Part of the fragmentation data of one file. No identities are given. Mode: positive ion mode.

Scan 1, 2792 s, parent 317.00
- 317.000 [100]
